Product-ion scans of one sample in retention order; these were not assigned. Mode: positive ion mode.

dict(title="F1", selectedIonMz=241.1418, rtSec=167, data=[(93.0700, 23.5), (95.0465, 35.7), (95.0840, 45.2), (99.0420, 50.0), (119.0859, 34.8), (121.0667, 43.8), (121.0981, 25.9), (123.0766, 52.1), (125.0957, 32.2), (149.0954, 47.3), (182.1296, 27.7), (183.0951, 28.9), (184.0730, 32.7), (189.0667, 23.5), (195.1359, 43.8), (205.1204, 42.3), (207.1401, 55.1), (212.1410, 24.1), (223.1304, 34.8), (225.1101, 30.7), (225.1475, 32.7), (241.1382, 100.0)])

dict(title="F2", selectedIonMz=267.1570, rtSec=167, data=[(99.0424, 10.1), (110.0132, 9.3), (111.0437, 8.8), (123.0795, 13.2), (125.0696, 8.8), (127.0735, 16.0), (149.0940, 9.8), (157.0642, 12.5), (161.0996, 9.5), (169.0739, 15.4), (171.1163, 12.0), (187.0717, 11.4), (189.0909, 18.6), (189.1225, 9.9), (191.1029, 17.3), (204.0738, 13.2), (208.1096, 11.1), (216.0746, 10.2), (249.1122, 91.1), (250.1135, 19.5), (265.1395, 14.6), (267.1572, 100.0)])

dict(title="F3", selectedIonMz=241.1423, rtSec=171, data=[(99.0430, 41.6), (109.0604, 40.9), (125.1063, 24.8), (133.0712, 24.4), (137.0590, 36.6), (139.0743, 44.9), (141.0886, 26.1), (147.0798, 29.1), (149.1015, 26.7), (176.0678, 24.1), (177.1295, 25.4), (177.1722, 28.1), (183.1351, 35.6), (191.0157, 26.7), (207.1371, 44.2), (212.0894, 24.1), (221.0917, 28.1), (223.0976, 30.0), (223.1310, 74.3), (225.1505, 68.3), (231.0965, 28.7), (241.1406, 100.0)])

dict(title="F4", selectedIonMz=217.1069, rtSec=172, data=[(99.0452, 17.0), (111.0430, 26.9), (125.0966, 16.2), (127.0723, 20.3), (140.0663, 16.2), (140.1204, 18.8), (142.0426, 18.3), (153.0934, 16.0), (155.0698, 26.7), (159.1052, 19.0), (164.0532, 16.0), (172.0967, 15.5), (173.0802, 37.1), (181.0857, 18.0), (183.1009, 18.5), (189.0941, 15.5), (193.0739, 16.7), (198.1321, 16.2), (199.0973, 18.8), (199.1290, 22.6), (215.1114, 17.3), (217.1053, 100.0)])

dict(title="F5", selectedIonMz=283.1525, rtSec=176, data=[(79.0587, 5.7), (95.0848, 6.4), (99.0435, 12.1), (100.0436, 7.1), (145.0459, 7.9), (145.1058, 5.8), (165.0870, 5.8), (183.0390, 5.8), (201.1210, 8.3), (205.1193, 7.7), (205.1947, 5.9), (207.0950, 7.9), (219.0802, 6.7), (223.1334, 10.1), (225.1143, 9.9), (247.1351, 18.1), (251.0861, 10.3), (265.1444, 12.3), (266.1412, 13.6), (271.1838, 6.2), (281.1382, 12.5), (283.1510, 100.0)])

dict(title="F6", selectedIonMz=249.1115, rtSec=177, data=[(95.0868, 7.0), (107.0517, 6.0), (109.0334, 7.0), (109.0625, 9.0), (129.0971, 6.1), (157.0728, 6.4), (169.0628, 6.1), (170.0719, 8.6), (171.0835, 12.7), (172.0482, 6.0), (184.0623, 6.0), (185.1151, 6.0), (187.0750, 19.5), (189.0616, 6.6), (189.0901, 10.1), (191.0698, 6.8), (199.0734, 7.7), (204.0811, 15.8), (217.1395, 6.2), (231.1180, 10.9), (247.1042, 7.2), (249.1093, 100.0)])

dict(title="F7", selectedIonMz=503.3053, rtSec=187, data=[(89.0583, 38.5), (109.0623, 29.0), (133.0888, 65.5), (141.0489, 24.0), (151.0460, 28.1), (175.1543, 26.0), (177.1101, 84.2), (181.0470, 29.6), (191.1422, 35.2), (193.1563, 24.7), (209.1539, 72.4), (211.0776, 30.1), (211.1697, 55.5), (220.0679, 29.6), (221.0769, 26.7), (238.0796, 33.6), (265.1418, 21.4), (281.1341, 22.3), (307.1097, 75.3), (309.1938, 29.8), (415.2476, 29.0), (503.3001, 100.0)])

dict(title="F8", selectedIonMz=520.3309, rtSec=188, data=[(133.0841, 21.5), (155.1079, 10.2), (169.0465, 11.0), (180.9656, 8.8), (181.0525, 14.7), (189.0886, 13.9), (191.1419, 12.0), (211.0920, 9.1), (219.1003, 100.0), (220.0655, 31.2), (237.1103, 8.7), (238.0796, 19.6), (267.1229, 11.7), (267.1576, 19.6), (279.1159, 17.2), (279.1559, 9.1), (281.1372, 12.1), (307.1104, 76.4), (307.1513, 8.7), (373.1638, 8.9), (503.3082, 33.8), (520.3365, 38.9)])

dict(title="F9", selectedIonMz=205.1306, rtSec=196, data=[(97.1019, 5.6), (101.0555, 6.2), (102.0573, 6.7), (112.9922, 5.8), (117.0668, 5.6), (121.0647, 7.0), (123.0767, 6.1), (126.1035, 6.3), (130.0883, 11.6), (137.1009, 5.6), (141.0891, 5.9), (143.0821, 5.9), (147.0666, 6.9), (149.0963, 7.0), (153.0376, 7.5), (169.0889, 6.4), (175.0720, 6.6), (178.1220, 27.6), (187.1311, 7.9), (189.1154, 8.0), (202.1164, 6.1), (205.1296, 100.0)])

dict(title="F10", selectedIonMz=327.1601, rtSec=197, data=[(97.0617, 43.9), (107.0888, 68.2), (113.0602, 46.4), (125.0947, 56.4), (131.0495, 44.8), (137.0611, 100.0), (137.0918, 39.5), (161.1018, 55.2), (163.0752, 99.2), (165.0555, 48.4), (183.0987, 44.8), (197.1171, 39.5), (211.0728, 46.4), (225.1064, 46.0), (275.1635, 53.2), (291.1924, 58.4), (293.1679, 48.8), (293.2103, 66.6), (295.1309, 48.0), (307.1813, 54.1), (309.2059, 73.8), (325.1636, 46.8)])

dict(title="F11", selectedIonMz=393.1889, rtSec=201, data=[(147.0811, 4.7), (155.1083, 6.2), (167.0700, 100.0), (168.0733, 10.8), (184.1409, 6.0), (196.1328, 6.5), (205.1299, 29.7), (206.1426, 7.7), (211.0983, 16.7), (212.0971, 5.8), (219.0991, 4.8), (221.1109, 5.6), (223.0798, 5.5), (223.1332, 8.1), (238.0662, 5.0), (268.1804, 4.7), (348.2330, 4.7), (375.1756, 4.7), (377.2694, 6.2), (377.3220, 6.6), (391.2037, 8.2), (393.1872, 60.6)])

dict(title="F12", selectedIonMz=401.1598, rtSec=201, data=[(123.0412, 48.0), (127.0744, 62.3), (158.0736, 39.2), (167.0696, 80.4), (188.1116, 54.4), (189.1143, 66.7), (203.0792, 40.7), (205.1247, 44.6), (211.0938, 80.4), (212.1589, 53.9), (217.0842, 85.3), (221.1095, 46.1), (229.1092, 53.4), (272.1510, 53.4), (291.1355, 45.6), (315.0849, 84.3), (319.1006, 52.9), (330.1102, 46.1), (365.1922, 56.9), (383.1553, 48.5), (399.3088, 100.0), (401.1635, 50.5)])

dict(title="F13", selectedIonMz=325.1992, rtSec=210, data=[(99.0418, 37.7), (123.0812, 18.5), (125.0945, 40.8), (127.0760, 15.1), (135.0800, 19.3), (137.0585, 23.4), (161.0925, 15.2), (163.0748, 17.3), (175.1513, 14.9), (181.0468, 22.9), (181.1236, 32.9), (183.1024, 18.1), (195.1010, 16.7), (197.1216, 16.5), (251.1696, 18.6), (289.1768, 16.7), (301.0736, 15.6), (307.1890, 19.3), (309.1152, 14.9), (323.1432, 24.4), (323.1824, 21.7), (325.1979, 100.0)])

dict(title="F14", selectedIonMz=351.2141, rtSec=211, data=[(100.0448, 10.9), (137.0602, 9.6), (151.0979, 20.9), (153.0861, 16.4), (167.0707, 14.4), (167.0946, 9.5), (182.0800, 9.4), (182.1364, 10.1), (187.1121, 12.0), (193.1262, 10.3), (205.1219, 15.8), (223.1361, 10.6), (226.1217, 10.6), (237.1115, 10.4), (267.1013, 10.0), (287.1733, 10.2), (294.1809, 10.2), (331.2169, 11.5), (333.2003, 14.3), (335.2129, 10.4), (349.2007, 11.0), (351.2124, 100.0)])

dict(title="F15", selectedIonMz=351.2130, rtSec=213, data=[(99.0423, 7.2), (109.0630, 6.8), (125.0930, 7.6), (127.0785, 8.3), (133.1002, 7.5), (143.0821, 7.8), (153.0926, 8.6), (167.1016, 9.7), (205.0836, 8.6), (235.1334, 6.3), (262.1426, 7.7), (293.1657, 9.3), (318.1760, 6.1), (333.1648, 7.7), (333.2014, 7.4), (334.2133, 6.5), (335.1875, 6.5), (335.2198, 7.8), (349.1335, 6.1), (349.1696, 12.3), (349.2027, 15.0), (351.2134, 100.0)])

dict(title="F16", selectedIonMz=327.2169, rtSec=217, data=[(95.0843, 47.4), (99.0407, 77.7), (109.0631, 82.2), (123.0816, 81.4), (125.0600, 43.7), (125.0965, 96.3), (127.0743, 47.4), (128.1165, 40.1), (139.0758, 41.3), (143.1055, 42.1), (144.1366, 44.5), (149.0970, 82.2), (161.0962, 44.9), (165.1277, 49.4), (167.1034, 45.8), (183.1129, 48.2), (183.1361, 42.1), (191.1379, 44.9), (291.1946, 93.9), (309.2108, 100.0), (325.1646, 74.5), (325.1919, 80.2)])

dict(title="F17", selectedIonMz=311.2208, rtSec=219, data=[(93.0698, 50.9), (99.0421, 53.3), (111.0815, 63.1), (121.0997, 39.3), (125.0954, 61.0), (127.0749, 70.5), (127.1096, 77.9), (143.1094, 57.2), (171.1162, 74.0), (175.1477, 48.4), (193.1591, 49.5), (197.1256, 61.0), (203.1420, 38.3), (215.1452, 41.4), (275.1999, 94.4), (291.1929, 44.2), (293.1751, 100.0), (293.2101, 76.1), (294.2149, 41.4), (309.1696, 48.8), (309.2060, 42.5), (311.2179, 62.1)])

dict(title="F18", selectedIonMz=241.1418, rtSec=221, data=[(99.0411, 14.4), (111.0431, 22.7), (123.1145, 26.8), (125.0945, 17.7), (141.0985, 14.8), (152.1191, 14.4), (154.1167, 19.5), (156.1322, 17.0), (165.1255, 16.8), (173.0627, 17.0), (177.1550, 16.0), (183.1481, 32.9), (198.1087, 14.4), (205.1246, 18.5), (205.1632, 18.7), (222.1488, 22.1), (223.0947, 15.0), (223.1334, 21.7), (223.1703, 26.8), (225.1477, 24.5), (225.1778, 14.6), (241.1403, 100.0)])

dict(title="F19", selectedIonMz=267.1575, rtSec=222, data=[(85.0987, 13.7), (87.0519, 8.6), (105.0330, 14.4), (112.0915, 10.7), (121.0974, 10.7), (122.0751, 9.0), (123.0445, 8.9), (123.1163, 9.1), (133.1032, 12.1), (146.1060, 8.7), (147.0773, 12.7), (151.0741, 12.0), (173.1041, 13.4), (191.1025, 12.3), (209.1145, 9.3), (231.1374, 11.6), (248.1207, 9.2), (249.0729, 10.9), (249.1134, 22.9), (250.1378, 9.0), (250.1599, 11.8), (267.1568, 100.0)])

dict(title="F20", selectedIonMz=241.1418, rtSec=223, data=[(95.0888, 16.9), (97.0630, 37.8), (99.0398, 18.5), (107.0433, 17.1), (109.0997, 33.3), (123.1163, 26.8), (139.0748, 24.2), (141.1239, 38.7), (152.0578, 20.2), (166.0885, 35.2), (173.0522, 17.8), (183.1478, 18.3), (189.0982, 16.6), (205.1233, 31.1), (205.1660, 22.6), (211.1319, 18.1), (222.1502, 18.1), (223.1326, 31.3), (223.1657, 53.9), (225.1049, 24.5), (225.1467, 25.7), (241.1448, 100.0)])

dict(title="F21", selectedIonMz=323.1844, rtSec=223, data=[(85.0295, 50.6), (95.0493, 75.9), (107.0834, 54.9), (125.0601, 61.5), (149.0938, 85.6), (151.0702, 56.6), (153.0875, 100.0), (161.0940, 53.0), (165.0947, 48.8), (177.0904, 72.3), (187.1038, 60.3), (190.1280, 53.0), (191.1079, 55.5), (195.1079, 51.2), (214.1032, 54.9), (219.1418, 59.7), (237.1431, 66.3), (289.1766, 65.7), (305.1798, 57.8), (305.2312, 59.1), (307.1529, 97.6), (321.1621, 83.2)])

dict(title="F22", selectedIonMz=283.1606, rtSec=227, data=[(95.0514, 13.7), (107.0487, 100.0), (121.0988, 19.2), (123.0820, 14.5), (132.0526, 14.0), (135.0867, 14.8), (143.1035, 13.2), (161.1006, 24.4), (173.0988, 17.9), (182.0773, 14.0), (187.1089, 22.4), (189.1261, 22.1), (205.1889, 13.3), (223.1285, 15.0), (247.1302, 22.6), (247.1736, 13.2), (249.1881, 16.9), (265.1393, 43.1), (265.1798, 15.0), (267.1139, 16.9), (267.1562, 17.4), (281.1702, 20.0)])

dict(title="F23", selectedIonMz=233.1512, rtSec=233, data=[(95.0889, 12.3), (100.9918, 8.4), (108.0829, 8.7), (113.1024, 11.1), (116.1097, 9.0), (135.0742, 8.7), (137.0640, 8.7), (147.1200, 9.8), (151.1501, 9.4), (165.0607, 10.1), (169.0124, 9.1), (169.1572, 8.7), (172.0978, 17.1), (182.0724, 9.4), (183.0825, 8.3), (189.0866, 9.8), (191.0958, 8.6), (199.1264, 9.0), (203.0685, 8.8), (215.0591, 9.4), (216.1275, 10.0), (233.1536, 100.0)])

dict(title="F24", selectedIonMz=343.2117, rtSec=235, data=[(90.0585, 38.4), (93.0716, 44.9), (95.0461, 35.9), (109.0639, 35.2), (123.0770, 39.8), (128.1164, 30.4), (147.1209, 30.8), (157.0810, 33.7), (161.1313, 31.9), (173.1316, 34.8), (177.1273, 39.5), (181.0471, 39.5), (193.0932, 49.6), (209.1552, 49.3), (256.1454, 33.0), (273.1501, 40.9), (291.1928, 52.2), (309.1730, 31.9), (309.2053, 83.3), (324.1867, 33.3), (325.2025, 54.0), (343.2075, 100.0)])

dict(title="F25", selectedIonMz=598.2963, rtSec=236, data=[(131.0447, 6.0), (151.1106, 5.9), (167.0690, 6.9), (184.0735, 100.0), (185.0779, 14.4), (206.1270, 5.3), (211.1015, 5.8), (231.1374, 5.9), (253.1765, 5.7), (253.1898, 5.9), (275.1596, 4.6), (299.1723, 4.5), (308.1716, 6.7), (349.1853, 4.7), (367.1779, 5.1), (389.1516, 4.8), (417.1514, 4.5), (595.2877, 4.9), (595.3520, 8.6), (596.3217, 9.6), (596.3550, 7.7), (598.2996, 80.3)])

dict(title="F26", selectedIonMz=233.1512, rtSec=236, data=[(88.0509, 48.1), (99.0451, 38.7), (99.0807, 43.1), (101.0535, 40.6), (106.0932, 41.9), (107.0865, 41.9), (147.0776, 39.4), (155.1048, 43.8), (171.1273, 40.0), (172.0947, 100.0), (173.1013, 40.0), (173.1229, 61.2), (176.1548, 48.8), (189.0889, 40.0), (197.1139, 38.7), (209.0917, 43.1), (210.1054, 40.0), (214.1058, 38.7), (215.1490, 45.6), (223.1093, 44.4), (224.1290, 45.6), (233.1475, 81.9)])

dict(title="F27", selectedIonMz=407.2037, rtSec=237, data=[(112.0895, 6.5), (127.0735, 5.1), (141.0986, 5.3), (161.0998, 6.2), (168.0777, 5.2), (179.1091, 5.6), (191.1118, 7.2), (191.1470, 5.7), (199.0389, 5.3), (205.0817, 5.9), (237.1280, 8.6), (247.1208, 5.2), (247.1423, 5.6), (249.1108, 6.2), (251.1254, 20.8), (291.1508, 5.2), (293.1376, 8.0), (324.8401, 7.4), (389.1852, 10.1), (405.1808, 16.2), (405.2185, 10.4), (407.2058, 100.0)])

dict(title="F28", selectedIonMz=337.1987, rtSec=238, data=[(81.0679, 9.4), (89.0591, 6.1), (97.0643, 6.5), (121.0628, 6.0), (125.0600, 10.6), (146.0847, 6.1), (147.0474, 6.2), (161.0949, 6.6), (219.1618, 7.9), (223.0858, 6.1), (237.0643, 7.0), (249.1483, 7.3), (256.0819, 6.0), (266.1171, 6.5), (301.2151, 6.9), (303.1616, 10.2), (317.1804, 7.0), (319.1531, 7.0), (319.1946, 6.7), (321.1643, 6.7), (335.1812, 17.3), (337.1996, 100.0)])

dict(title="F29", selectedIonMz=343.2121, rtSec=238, data=[(75.0413, 60.8), (101.0576, 40.6), (107.0847, 39.2), (113.1044, 30.2), (121.0973, 44.2), (123.0435, 29.1), (125.0993, 45.0), (133.0988, 48.2), (137.0963, 32.0), (171.1032, 34.5), (181.0485, 45.3), (185.0809, 30.9), (223.0650, 43.9), (243.1266, 43.5), (257.1073, 32.0), (307.1912, 41.4), (323.1836, 47.5), (325.1965, 41.7), (327.1472, 31.3), (341.1964, 55.8), (341.2569, 48.6), (343.2070, 100.0)])

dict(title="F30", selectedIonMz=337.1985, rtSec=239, data=[(105.0699, 7.9), (109.0659, 8.6), (135.0810, 7.6), (135.1226, 9.8), (153.0969, 8.8), (170.1280, 7.5), (185.0999, 8.3), (187.1096, 8.3), (218.1369, 7.6), (223.1288, 11.3), (224.1313, 8.5), (228.1414, 9.5), (237.1929, 8.1), (247.0389, 7.5), (253.1169, 9.4), (274.1386, 7.7), (275.0777, 7.7), (303.1709, 11.6), (319.1967, 12.6), (335.1805, 24.0), (335.2139, 10.1), (337.1989, 100.0)])

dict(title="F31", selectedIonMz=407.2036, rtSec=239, data=[(95.0836, 12.6), (109.0688, 9.2), (113.0600, 13.5), (133.1029, 8.9), (135.0826, 11.6), (143.1050, 18.6), (163.0996, 8.4), (169.0832, 8.4), (181.1238, 11.3), (183.0963, 11.3), (195.0944, 10.5), (197.1169, 8.9), (213.1136, 10.1), (251.1284, 27.4), (289.1364, 8.9), (293.1335, 10.0), (364.0916, 8.3), (373.1902, 11.6), (389.1927, 15.6), (405.1825, 12.2), (405.2346, 18.2), (407.2029, 100.0)])

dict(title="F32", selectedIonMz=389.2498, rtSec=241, data=[(123.0804, 11.2), (141.0915, 14.2), (145.0501, 9.8), (165.1268, 8.8), (181.1198, 8.3), (184.1075, 9.4), (192.0919, 10.7), (205.1348, 10.8), (205.1379, 11.4), (227.1285, 8.9), (305.0787, 10.3), (309.1001, 8.5), (311.2219, 12.1), (317.2079, 8.1), (333.1700, 9.8), (338.1161, 12.6), (361.2329, 8.9), (369.1345, 10.8), (373.1904, 15.7), (387.1850, 8.1), (387.2347, 14.1), (389.2516, 100.0)])

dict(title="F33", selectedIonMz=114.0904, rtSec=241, data=[(87.0929, 13.9), (89.0388, 11.9), (95.0873, 15.4), (97.0980, 9.1), (114.0918, 100.0)])

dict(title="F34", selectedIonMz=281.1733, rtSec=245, data=[(95.0868, 36.5), (113.0566, 47.2), (121.0254, 29.4), (132.0881, 30.6), (133.0621, 39.7), (135.1178, 62.3), (141.0349, 28.6), (141.0892, 28.6), (151.1080, 30.2), (155.1050, 52.0), (159.1176, 46.0), (187.1122, 38.5), (189.1245, 30.2), (209.0717, 33.3), (241.1538, 48.0), (244.1774, 28.2), (245.1544, 89.7), (246.1053, 28.2), (262.1776, 38.1), (263.1645, 88.9), (279.1214, 32.2), (281.1724, 100.0)])

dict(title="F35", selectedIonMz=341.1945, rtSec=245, data=[(99.0475, 56.6), (109.0633, 65.8), (111.0789, 59.2), (123.0797, 76.3), (127.1142, 96.0), (140.1062, 76.3), (143.1043, 55.2), (153.0972, 53.9), (181.0467, 52.0), (184.0950, 52.0), (191.1091, 53.9), (195.0956, 61.8), (209.1149, 100.0), (241.1219, 52.0), (263.1711, 52.6), (282.2222, 52.6), (285.1924, 57.9), (303.1867, 69.7), (305.2117, 90.8), (307.1481, 75.7), (311.1278, 52.0), (323.1817, 73.0)])

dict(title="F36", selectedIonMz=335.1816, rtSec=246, data=[(109.0693, 6.7), (111.0782, 7.1), (115.0238, 5.9), (125.0940, 6.5), (137.0959, 11.5), (141.0940, 5.7), (151.0741, 8.0), (151.1063, 6.0), (167.0741, 10.8), (171.0836, 5.8), (181.1229, 7.8), (209.0603, 7.1), (209.1251, 6.8), (230.1425, 6.5), (235.1286, 6.4), (256.1263, 7.4), (299.1982, 8.1), (315.1885, 7.2), (317.2113, 7.6), (319.1540, 6.5), (333.1653, 10.1), (335.1842, 100.0)])

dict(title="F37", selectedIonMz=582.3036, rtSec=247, data=[(83.0519, 23.3), (112.0875, 12.4), (125.0854, 14.5), (184.0723, 100.0), (185.0692, 15.4), (191.1010, 17.7), (207.1469, 13.3), (223.1303, 18.8), (239.1245, 14.0), (309.1665, 15.1), (323.1728, 14.1), (351.1830, 17.2), (362.2199, 12.5), (411.2272, 13.7), (438.2347, 12.7), (548.1260, 12.7), (579.2564, 14.1), (579.3093, 35.5), (579.3618, 23.8), (580.2960, 12.5), (580.3527, 18.0), (582.3071, 48.7)])

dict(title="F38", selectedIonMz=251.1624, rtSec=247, data=[(95.0501, 4.6), (95.0836, 4.9), (107.0850, 5.8), (111.0829, 6.0), (113.0980, 5.8), (119.0836, 7.8), (132.9613, 4.6), (133.0507, 5.0), (135.1204, 8.7), (139.1103, 7.5), (149.1354, 5.3), (155.1008, 7.7), (169.1208, 4.8), (175.1126, 7.5), (204.1369, 4.7), (207.0559, 6.8), (215.1084, 4.7), (232.1042, 4.7), (233.1134, 4.7), (233.1540, 12.6), (235.1691, 6.3), (251.1626, 100.0)])

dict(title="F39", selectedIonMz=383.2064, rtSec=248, data=[(95.0843, 39.3), (99.0453, 79.8), (109.0640, 37.8), (111.0812, 34.7), (126.1037, 33.2), (137.0957, 44.7), (153.0550, 30.2), (153.0912, 39.7), (175.0485, 33.6), (179.1019, 30.2), (209.1297, 46.9), (283.1544, 64.1), (293.1643, 29.0), (303.1913, 40.8), (345.1735, 37.8), (345.2032, 43.1), (347.2487, 43.5), (351.2224, 42.4), (355.1166, 40.8), (367.2565, 51.9), (381.1921, 100.0), (383.2073, 43.1)])

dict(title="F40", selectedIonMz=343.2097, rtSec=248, data=[(91.0580, 37.5), (95.0850, 52.1), (99.0848, 45.1), (107.0825, 61.0), (109.1000, 43.7), (125.0948, 61.0), (138.0665, 39.9), (155.1033, 75.6), (161.0899, 42.3), (169.1228, 56.3), (181.0478, 53.5), (181.1211, 54.9), (193.1209, 66.7), (305.1993, 40.4), (307.1474, 54.9), (307.2000, 46.0), (309.1611, 47.4), (309.2004, 100.0), (311.2295, 48.4), (322.8907, 40.4), (327.2143, 47.4), (341.1963, 41.8)])

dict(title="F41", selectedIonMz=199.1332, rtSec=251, data=[(93.0679, 42.8), (95.0849, 58.6), (97.0652, 60.1), (99.0392, 42.1), (107.0497, 51.1), (107.0876, 60.1), (113.0961, 45.8), (121.0977, 42.1), (139.0727, 54.1), (139.1090, 44.4), (139.1337, 45.8), (141.0868, 39.8), (153.0673, 54.1), (153.1242, 72.9), (155.1131, 45.8), (155.1478, 48.8), (157.0953, 39.8), (180.1405, 57.1), (181.1230, 75.2), (183.1011, 40.6), (191.0927, 48.1), (199.1359, 100.0)])

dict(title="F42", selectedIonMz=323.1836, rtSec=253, data=[(95.0499, 37.8), (113.0631, 31.5), (117.0710, 28.3), (119.0519, 30.7), (125.0942, 37.4), (127.0751, 31.1), (137.0915, 35.8), (147.0786, 28.7), (153.0901, 45.7), (157.1053, 30.7), (162.1309, 27.6), (183.0604, 28.3), (191.1210, 35.8), (207.1508, 28.3), (222.1274, 31.5), (277.1848, 31.1), (289.1772, 32.7), (305.1710, 34.6), (305.2136, 30.3), (307.1699, 38.6), (321.1989, 29.1), (323.1814, 100.0)])

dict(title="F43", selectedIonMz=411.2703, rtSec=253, data=[(95.0867, 41.4), (111.0825, 40.7), (125.0955, 41.4), (127.0755, 32.3), (164.1100, 30.6), (167.1083, 50.1), (175.1147, 40.4), (183.0999, 38.1), (205.1228, 33.2), (207.1292, 33.2), (209.1578, 35.5), (211.1318, 45.6), (289.1730, 30.6), (311.2239, 30.9), (347.2154, 30.3), (392.2059, 33.2), (392.2382, 30.9), (393.2369, 34.5), (393.2701, 58.3), (394.2655, 35.5), (409.2171, 71.0), (409.2542, 100.0)])

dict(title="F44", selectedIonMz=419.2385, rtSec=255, data=[(121.0997, 9.7), (135.1131, 12.2), (167.0751, 12.8), (171.1074, 10.6), (205.0835, 10.5), (207.0932, 10.0), (213.1133, 11.9), (217.1188, 10.8), (226.1245, 12.0), (231.1205, 12.7), (245.1364, 12.3), (263.0917, 10.4), (265.0863, 10.6), (335.1779, 13.6), (385.2240, 9.8), (385.2813, 10.2), (401.2215, 14.6), (401.3831, 11.1), (402.2253, 12.9), (403.2079, 16.9), (417.2167, 19.9), (419.2400, 100.0)])

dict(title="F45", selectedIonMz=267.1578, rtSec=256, data=[(81.0705, 11.9), (95.0839, 13.7), (99.0828, 15.2), (105.0370, 13.7), (123.0829, 11.9), (127.0747, 24.4), (137.0969, 11.8), (151.0775, 19.9), (159.1204, 12.3), (167.1072, 16.6), (193.1176, 12.8), (208.0636, 13.3), (209.1181, 19.0), (215.1357, 14.4), (222.1865, 16.3), (231.1401, 31.3), (233.1497, 17.5), (249.1470, 19.9), (249.1716, 18.0), (251.1602, 21.8), (251.2004, 20.8), (267.1560, 100.0)])

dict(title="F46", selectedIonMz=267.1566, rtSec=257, data=[(93.0688, 9.0), (95.0886, 9.4), (102.0651, 9.5), (109.0643, 9.8), (122.1101, 9.5), (151.0786, 10.4), (151.1109, 16.1), (164.0399, 10.0), (167.1379, 9.8), (183.1462, 9.2), (191.1059, 9.4), (191.1472, 10.5), (206.1192, 11.3), (207.1348, 9.1), (209.1126, 10.8), (209.1488, 10.0), (211.1186, 9.1), (231.1335, 16.7), (249.1456, 10.8), (251.1936, 11.7), (265.1830, 11.1), (267.1534, 100.0)])

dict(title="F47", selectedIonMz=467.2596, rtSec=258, data=[(183.0924, 27.5), (183.1112, 19.6), (191.1105, 18.7), (205.1345, 20.1), (209.1488, 18.7), (229.1477, 17.8), (235.1377, 21.2), (237.1088, 25.5), (251.1203, 40.2), (265.1459, 31.2), (281.1546, 21.9), (293.1272, 19.6), (293.1375, 27.8), (297.1527, 19.0), (309.1663, 27.8), (419.2332, 20.1), (437.1772, 20.1), (447.2368, 34.1), (447.2702, 23.3), (451.2926, 18.7), (465.2564, 70.9), (467.2571, 100.0)])

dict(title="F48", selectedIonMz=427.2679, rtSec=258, data=[(99.0435, 52.4), (99.0800, 59.7), (109.0269, 58.7), (109.0996, 62.2), (111.0777, 63.6), (117.0894, 74.8), (123.0408, 63.1), (125.0941, 50.0), (133.1030, 59.2), (163.1118, 48.0), (175.1292, 72.3), (207.0438, 51.5), (239.0820, 49.5), (275.1235, 52.4), (377.2707, 73.3), (391.2099, 88.8), (407.2558, 49.0), (409.2615, 100.0), (411.2367, 48.5), (425.2340, 66.0), (425.2458, 74.8), (427.2685, 91.7)])

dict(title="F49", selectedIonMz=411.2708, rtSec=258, data=[(99.0421, 100.0), (101.0606, 43.8), (109.0654, 80.2), (123.0771, 59.3), (123.1176, 39.1), (127.0750, 49.6), (135.0827, 47.3), (137.0953, 43.8), (141.0922, 60.4), (143.1076, 74.8), (149.1010, 60.4), (165.1217, 38.7), (167.1098, 45.3), (171.1185, 38.0), (211.1289, 58.5), (213.1673, 43.0), (239.1773, 41.1), (317.2097, 40.3), (359.2206, 38.7), (409.1664, 51.6), (409.2179, 73.6), (409.2448, 84.9)])

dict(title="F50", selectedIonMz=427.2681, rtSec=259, data=[(95.0467, 62.9), (97.0659, 81.4), (139.0772, 47.1), (159.1166, 53.4), (175.1306, 49.3), (176.0486, 45.7), (211.1311, 68.8), (275.1321, 100.0), (276.1377, 48.0), (277.1747, 50.7), (333.2411, 48.9), (373.1999, 50.7), (391.2112, 58.8), (391.2454, 47.1), (395.2752, 59.3), (409.1578, 52.1), (409.2451, 53.9), (411.1933, 50.2), (411.3028, 47.1), (425.2094, 55.2), (425.2516, 84.6), (425.3102, 53.9)])

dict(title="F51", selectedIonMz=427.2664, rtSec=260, data=[(117.0916, 90.9), (123.0402, 62.0), (123.0848, 59.7), (125.0944, 70.5), (127.0728, 76.2), (127.1111, 61.4), (135.0864, 56.8), (171.1044, 60.8), (175.1336, 90.3), (203.1403, 65.3), (219.0930, 66.5), (233.1721, 57.9), (275.1283, 100.0), (307.1542, 57.4), (377.2719, 57.4), (391.2397, 94.4), (407.2391, 56.3), (409.2209, 72.7), (409.2630, 80.1), (425.2103, 88.1), (425.2610, 86.4), (425.3028, 55.1)])

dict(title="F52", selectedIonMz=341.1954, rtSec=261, data=[(91.0555, 61.9), (99.0434, 70.5), (99.0828, 48.0), (107.0859, 85.0), (113.1022, 42.2), (119.0499, 46.2), (137.0969, 71.7), (140.1156, 42.8), (152.0776, 48.0), (159.1111, 52.0), (171.1028, 100.0), (184.0788, 43.4), (189.1082, 48.0), (195.1234, 45.7), (204.1084, 42.2), (223.1271, 50.9), (227.1079, 42.8), (270.1439, 48.0), (279.2144, 58.9), (307.1882, 49.7), (332.1404, 42.2), (341.1931, 60.7)])

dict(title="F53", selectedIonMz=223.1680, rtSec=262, data=[(99.0372, 26.4), (111.0807, 27.6), (119.0954, 34.7), (127.1125, 25.9), (133.0987, 26.4), (137.0916, 55.7), (138.0547, 25.1), (139.0750, 30.5), (145.0993, 29.3), (151.1156, 24.3), (161.1350, 29.3), (165.1242, 41.8), (179.1757, 25.1), (188.1415, 25.9), (191.0789, 28.5), (195.1317, 25.1), (200.0838, 25.5), (204.1424, 32.6), (205.1647, 33.0), (206.1556, 41.8), (209.0516, 29.3), (223.1654, 100.0)])

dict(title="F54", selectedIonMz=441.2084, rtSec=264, data=[(109.0629, 24.9), (115.0725, 28.2), (121.1004, 19.4), (125.0548, 22.4), (133.0973, 18.0), (135.1171, 37.9), (157.0999, 22.9), (159.1140, 24.2), (163.1103, 21.7), (177.1295, 38.9), (219.1376, 24.9), (237.1616, 21.4), (261.1100, 18.0), (317.2063, 19.0), (391.2405, 21.4), (423.2607, 21.9), (425.2504, 26.7), (438.7709, 19.0), (439.2161, 40.9), (439.2293, 31.9), (439.2766, 24.7), (441.2075, 100.0)])

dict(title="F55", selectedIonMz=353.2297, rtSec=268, data=[(89.0595, 13.1), (97.0608, 20.8), (120.0846, 13.1), (123.0459, 14.6), (133.0895, 11.9), (139.0726, 14.8), (151.1058, 15.9), (165.0919, 12.1), (165.1293, 19.5), (173.0959, 21.1), (175.0360, 11.6), (210.1238, 13.8), (223.0975, 18.6), (229.1321, 11.9), (271.1773, 12.1), (295.0836, 12.1), (317.2159, 16.4), (324.1562, 12.8), (335.2200, 23.0), (351.1744, 15.1), (351.2132, 33.7), (353.2332, 100.0)])

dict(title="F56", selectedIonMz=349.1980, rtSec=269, data=[(95.0473, 14.1), (99.0411, 37.2), (107.0825, 19.9), (109.0632, 19.2), (143.1130, 21.4), (165.0937, 15.5), (165.1216, 13.3), (193.0930, 14.1), (205.1463, 13.5), (207.1015, 15.5), (233.1301, 13.7), (248.1711, 17.8), (249.1440, 16.7), (293.2075, 17.6), (295.2263, 19.2), (311.1494, 14.4), (311.2231, 14.6), (328.1415, 15.7), (347.1826, 41.6), (347.2228, 19.9), (347.6802, 16.9), (349.2001, 100.0)])

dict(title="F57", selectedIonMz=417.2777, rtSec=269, data=[(81.0670, 15.7), (105.0677, 12.7), (111.0878, 15.0), (125.1000, 16.4), (156.0664, 12.2), (167.1089, 19.0), (175.1068, 24.1), (192.1327, 33.1), (213.1121, 12.6), (214.1288, 13.5), (227.1365, 18.0), (253.1726, 13.1), (263.1284, 14.4), (329.1703, 16.7), (381.1962, 15.0), (383.2964, 14.9), (398.2234, 12.6), (398.2650, 19.3), (401.2148, 30.6), (415.2025, 12.6), (415.2661, 40.2), (417.2813, 100.0)])

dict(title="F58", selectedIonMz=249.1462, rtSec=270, data=[(93.0716, 37.2), (101.0635, 14.9), (110.0571, 16.3), (111.0814, 14.9), (125.0563, 15.8), (135.0853, 18.3), (137.0519, 15.2), (149.0938, 17.2), (159.1199, 19.7), (163.1145, 16.3), (166.0322, 19.2), (186.0773, 16.6), (191.1042, 18.6), (198.0556, 15.2), (207.1356, 18.0), (208.1363, 23.9), (220.1082, 22.5), (231.1330, 27.6), (233.1583, 29.0), (239.1315, 16.3), (247.1071, 21.4), (249.1441, 100.0)])

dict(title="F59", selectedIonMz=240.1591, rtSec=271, data=[(81.0731, 17.5), (86.0535, 15.8), (107.0887, 20.0), (111.0752, 16.6), (120.0846, 16.1), (135.0785, 14.7), (168.0984, 21.2), (176.1469, 15.1), (177.1245, 19.6), (180.1537, 15.4), (183.1018, 15.6), (193.1190, 15.4), (194.1559, 29.4), (205.1250, 16.1), (207.1072, 15.6), (209.1004, 19.6), (219.0950, 15.4), (221.1069, 35.9), (222.1498, 83.0), (223.1347, 24.0), (223.1676, 25.4), (240.1621, 100.0)])

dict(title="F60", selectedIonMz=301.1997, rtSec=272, data=[(85.0236, 10.5), (97.0658, 11.6), (99.0827, 11.7), (109.0998, 11.4), (113.0937, 15.4), (114.1235, 11.2), (132.0892, 12.8), (137.1195, 10.9), (143.1046, 10.7), (154.0749, 10.7), (156.0454, 12.4), (167.7943, 12.3), (169.0715, 11.6), (180.0790, 14.2), (188.0134, 11.1), (189.1108, 19.9), (203.1041, 11.4), (225.1422, 11.7), (231.1115, 13.5), (283.1873, 17.1), (285.1678, 16.1), (301.1991, 100.0)])

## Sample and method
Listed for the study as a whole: Homo sapiens, environmental samples
MS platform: maXis
Preparation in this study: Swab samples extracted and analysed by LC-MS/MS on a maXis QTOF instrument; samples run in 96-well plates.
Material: house floor surface
Project: Amazon skin and environmental samples
MassIVE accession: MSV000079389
